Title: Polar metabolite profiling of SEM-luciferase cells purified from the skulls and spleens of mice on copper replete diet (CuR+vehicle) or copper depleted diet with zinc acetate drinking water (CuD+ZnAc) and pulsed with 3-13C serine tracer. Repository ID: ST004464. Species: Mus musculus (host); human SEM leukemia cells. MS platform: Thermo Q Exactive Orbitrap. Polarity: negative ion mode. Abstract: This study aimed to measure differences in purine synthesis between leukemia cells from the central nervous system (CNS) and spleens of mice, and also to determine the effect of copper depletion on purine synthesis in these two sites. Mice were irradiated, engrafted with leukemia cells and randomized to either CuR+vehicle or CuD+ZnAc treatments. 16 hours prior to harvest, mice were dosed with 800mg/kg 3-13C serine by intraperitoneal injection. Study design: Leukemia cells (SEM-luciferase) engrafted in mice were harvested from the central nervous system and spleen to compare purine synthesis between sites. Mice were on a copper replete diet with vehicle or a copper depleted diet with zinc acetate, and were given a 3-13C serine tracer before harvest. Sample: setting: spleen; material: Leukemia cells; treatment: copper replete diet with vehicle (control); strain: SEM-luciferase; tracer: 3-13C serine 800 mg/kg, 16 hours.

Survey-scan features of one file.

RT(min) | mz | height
6.95 | 395.045 | 3.5e5
6.95 | 200.998 | 3.1e5
6.95 | 227.005 | 2.8e5
6.95 | 435.079 | 2.8e5
6.95 | 447.076 | 2.7e5
6.95 | 145.051 | 2.7e5
6.95 | 405.030 | 2.3e5
6.97 | 331.029 | 6.5e5
6.97 | 129.056 | 4.6e5
6.97 | 348.056 | 4.3e5
6.97 | 495.081 | 4.0e5
6.97 | 226.182 | 3.6e5
6.97 | 114.020 | 3.5e5
6.97 | 101.036 | 2.8e5
6.97 | 101.061 | 2.8e5
6.97 | 271.068 | 2.6e5
6.97 | 337.019 | 2.2e5
6.99 | 308.067 | 3.1e6
6.99 | 381.049 | 3.0e6
6.99 | 293.050 | 1.3e6
6.99 | 116.983 | 1.2e6
6.99 | 380.065 | 1.1e6
6.99 | 341.019 | 9.5e5
6.99 | 256.237 | 9.2e5
6.99 | 163.032 | 8.9e5
6.99 | 291.053 | 8.4e5
6.99 | 380.053 | 7.4e5
6.99 | 287.039 | 6.4e5
6.99 | 362.055 | 6.2e5
6.99 | 352.058 | 5.5e5
6.99 | 340.078 | 4.5e5
6.99 | 376.051 | 3.9e5
6.99 | 321.064 | 3.8e5
6.99 | 350.043 | 3.7e5
6.99 | 199.010 | 2.2e5
7.01 | 157.012 | 2.3e6
7.01 | 353.054 | 2.1e6
7.01 | 263.058 | 1.6e6
7.01 | 189.021 | 1.6e6
7.01 | 244.028 | 8.8e5
7.01 | 369.014 | 7.9e5
7.01 | 313.024 | 7.5e5
7.01 | 167.018 | 6.6e5
7.01 | 199.991 | 6.1e5
7.01 | 188.025 | 4.2e5
7.01 | 175.010 | 3.2e5
7.01 | 149.046 | 2.8e5
7.01 | 239.004 | 2.8e5
7.01 | 161.027 | 2.6e5
7.01 | 350.054 | 2.4e5
7.03 | 96.978 | 5.5e5
7.03 | 86.025 | 4.8e5
7.03 | 329.073 | 4.7e5
7.03 | 199.171 | 4.4e5
7.03 | 391.070 | 3.2e5
7.03 | 153.031 | 2.2e5
7.05 | 336.328 | 1.5e6
7.05 | 88.041 | 8.3e5
7.05 | 128.983 | 7.3e5
7.05 | 249.043 | 5.7e5
7.05 | 357.069 | 4.9e5
7.05 | 275.003 | 4.1e5
7.05 | 125.002 | 4.0e5
7.05 | 108.992 | 3.7e5
7.05 | 136.994 | 3.7e5
7.05 | 341.976 | 3.4e5
7.05 | 341.196 | 2.9e5
7.05 | 327.191 | 2.2e5
7.07 | 117.020 | 2.4e6
7.07 | 88.004 | 1.2e6
7.07 | 361.040 | 4.1e5
7.07 | 343.053 | 3.2e5
7.07 | 231.051 | 3.0e5
7.07 | 185.046 | 2.8e5
7.07 | 171.103 | 2.7e5
7.07 | 140.036 | 2.5e5
7.07 | 149.034 | 2.4e5
7.07 | 313.175 | 2.0e5
7.09 | 80.965 | 1.7e6
7.09 | 128.010 | 3.5e5
7.09 | 297.244 | 2.5e5
7.09 | 171.988 | 1.8e5
7.11 | 269.213 | 5.5e5
7.11 | 298.988 | 3.8e5
7.11 | 125.900 | 3.6e5
7.11 | 449.076 | 2.8e5
7.13 | 181.072 | 2.9e6
7.13 | 115.040 | 3.1e5
7.13 | 353.091 | 3.1e5
7.13 | 243.031 | 2.7e5
7.15 | 166.055 | 1.2e6
7.15 | 174.041 | 1.0e6
7.15 | 96.009 | 3.3e5
7.15 | 219.015 | 3.2e5
7.15 | 302.052 | 2.4e5
7.17 | 257.037 | 1.4e6
7.17 | 294.992 | 1.3e6
7.17 | 134.988 | 4.0e5
7.17 | 363.075 | 3.9e5
7.19 | 296.989 | 7.5e5
